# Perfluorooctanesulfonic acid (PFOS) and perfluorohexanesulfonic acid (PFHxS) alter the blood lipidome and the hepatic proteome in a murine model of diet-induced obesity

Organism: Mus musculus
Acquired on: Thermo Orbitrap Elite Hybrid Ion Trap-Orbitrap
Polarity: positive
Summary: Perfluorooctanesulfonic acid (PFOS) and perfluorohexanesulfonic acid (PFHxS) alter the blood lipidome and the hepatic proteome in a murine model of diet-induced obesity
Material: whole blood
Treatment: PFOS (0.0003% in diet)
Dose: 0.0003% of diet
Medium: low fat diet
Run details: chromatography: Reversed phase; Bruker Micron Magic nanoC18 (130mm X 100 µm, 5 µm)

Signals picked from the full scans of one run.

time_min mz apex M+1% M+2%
4.93 565.071 1.8e3 - -
4.93 760.201 1.8e3 - -
4.93 737.730 1.2e3 - -
4.93 1025.216 1.2e3 - -
4.93 972.673 1.1e3 - -
4.95 967.717 1.3e3 - -
4.95 655.122 1.2e3 40 -
5.00 581.102 2.9e3 - -
5.03 669.156 1.9e3 58 -
5.05 1037.270 2.8e4 104 89
5.05 1072.307 1.5e4 98 84
5.05 1111.289 1.1e4 101 96
5.05 963.251 8.7e3 96 72
5.05 815.214 8.1e3 77 57
5.05 889.233 6.7e3 75 66
5.05 850.251 6.5e3 73 -
5.05 1220.344 6.2e3 113 90
5.05 447.100 4.3e3 29 26
5.05 1078.262 3.8e3 90 53
5.05 1294.363 3.7e3 105 -
5.05 924.270 3.6e3 88 67
5.05 998.288 3.6e3 77 60
5.05 1333.345 3.3e3 - -
5.05 521.119 3.2e3 - -
5.05 595.138 2.3e3 - -
5.05 855.207 2.3e3 72 46
5.05 853.249 1.9e3 - -
5.05 743.192 1.8e3 - -
5.05 1225.300 1.7e3 92 88
5.05 547.118 1.5e3 - -
5.05 1368.381 1.5e3 - -
5.05 777.232 1.5e3 - -
5.05 654.125 1.3e3 - -
5.05 929.226 1.2e3 - -
5.05 761.202 1.2e3 75 -
5.05 1076.284 1.2e3 - -
5.05 374.080 1.2e3 - -
5.05 523.114 1.2e3 - -
5.05 1057.276 1.2e3 - -
5.05 401.984 1.1e3 - -
